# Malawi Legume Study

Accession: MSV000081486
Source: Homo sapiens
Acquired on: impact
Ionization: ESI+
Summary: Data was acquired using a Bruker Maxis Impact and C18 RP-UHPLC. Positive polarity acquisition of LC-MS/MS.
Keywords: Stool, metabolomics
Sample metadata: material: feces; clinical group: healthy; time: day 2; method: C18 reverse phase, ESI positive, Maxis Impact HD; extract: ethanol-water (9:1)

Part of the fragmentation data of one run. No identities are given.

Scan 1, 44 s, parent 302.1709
81.070=45,
100.040=48,
113.075=58,
122.101=48,
126.072=48,
126.093=45,
132.067=999,
138.059=52,
140.069=108,
143.039=60,
143.120=249,
154.084=61,
157.127=48,
159.083=50,
167.061=69,
171.112=143,
173.091=52,
177.103=65,
208.144=56,
225.086=54,
257.963=48,
264.162=47

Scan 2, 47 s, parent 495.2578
91.037=62,
127.082=101,
155.082=146,
166.098=55,
194.133=55,
227.089=62,
235.126=60,
238.048=70,
251.117=55,
261.054=65,
309.160=115,
313.214=60,
314.925=62,
316.712=72,
326.061=70,
332.227=74,
341.174=55,
371.020=55,
448.017=89,
449.074=58,
451.475=62,
495.255=999

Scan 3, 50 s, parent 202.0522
86.092=55,
114.972=31,
119.975=210,
121.087=55,
122.095=999,
123.035=38,
123.100=61,
132.056=41,
140.090=93,
140.110=40,
156.092=35,
156.140=37,
169.110=57,
171.074=37,
178.955=41,
189.976=35,
197.005=37,
198.012=47,
202.053=179

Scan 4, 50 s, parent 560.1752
83.084=34,
119.972=30,
122.096=263,
123.098=34,
140.105=45,
202.053=999,
203.053=45,
204.049=50,
220.064=216,
301.162=59,
333.924=34,
346.068=42,
351.017=55,
381.114=241,
433.105=39

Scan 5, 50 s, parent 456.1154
120.081=173,
132.067=363,
135.940=337,
152.964=193,
153.954=173,
170.976=553,
171.963=199,
186.026=112,
186.947=187,
188.989=268,
189.972=199,
268.938=273,
270.947=147,
272.048=109,
276.115=135,
280.142=109,
286.951=130,
314.067=141,
351.024=406,
433.099=999,
434.094=115,
435.099=144

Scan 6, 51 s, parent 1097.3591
122.094=46,
202.053=999,
203.054=123,
204.046=47,
220.062=197,
301.161=33,
381.114=949,
382.116=209,
383.108=133,
560.175=996,
561.175=229,
562.172=141,
563.177=47,
647.197=34,
739.240=194,
740.234=73,
741.232=44,
742.221=34

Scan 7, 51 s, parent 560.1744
83.086=74,
122.096=251,
202.053=999,
203.055=90,
204.047=42,
220.062=266,
221.064=32,
254.954=31,
346.074=40,
372.101=32,
381.113=305,
382.109=48,
398.115=30

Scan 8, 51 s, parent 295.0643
88.020=86,
118.942=120,
120.083=68,
127.090=94,
132.101=65,
135.935=86,
151.110=65,
168.077=94,
171.962=205,
207.022=70,
208.127=125,
218.016=91,
245.170=68,
254.008=86,
272.011=65,
272.049=999,
277.052=81,
280.128=109,
290.060=304,
291.069=73,
292.131=68,
295.065=710

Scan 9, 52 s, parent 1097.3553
122.096=45,
197.098=35,
202.053=999,
203.055=54,
204.051=35,
220.062=223,
381.055=33,
381.114=799,
382.116=114,
383.108=84,
555.211=35,
560.175=756,
561.179=189,
562.172=89,
739.239=246,
740.235=75,
741.206=46

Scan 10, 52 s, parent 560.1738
83.083=37,
119.972=36,
122.095=265,
143.121=43,
197.094=37,
202.053=999,
203.057=90,
220.064=418,
243.080=41,
254.960=48,
290.023=36,
346.090=36,
351.007=50,
372.102=34,
378.197=37,
381.113=400,
382.110=37,
383.099=39,
383.123=39,
388.110=37,
398.115=119,
400.070=34

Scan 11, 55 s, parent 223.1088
83.086=51,
84.092=169,
90.112=60,
114.095=62,
120.082=788,
121.065=51,
121.086=100,
125.138=62,
130.962=51,
141.958=67,
144.997=53,
147.062=65,
149.066=82,
166.089=999,
167.089=71,
177.106=340,
184.974=69,
189.153=69,
202.040=87,
202.153=76,
207.100=60,
223.108=209

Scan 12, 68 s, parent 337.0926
120.084=415,
127.087=454,
129.062=285,
130.066=636,
131.073=285,
165.053=467,
176.070=363,
178.123=311,
210.112=338,
218.011=532,
221.020=298,
239.025=298,
248.033=298,
249.129=338,
256.002=311,
268.053=376,
292.983=298,
308.893=415,
314.998=701,
316.984=999,
317.967=311,
320.138=350
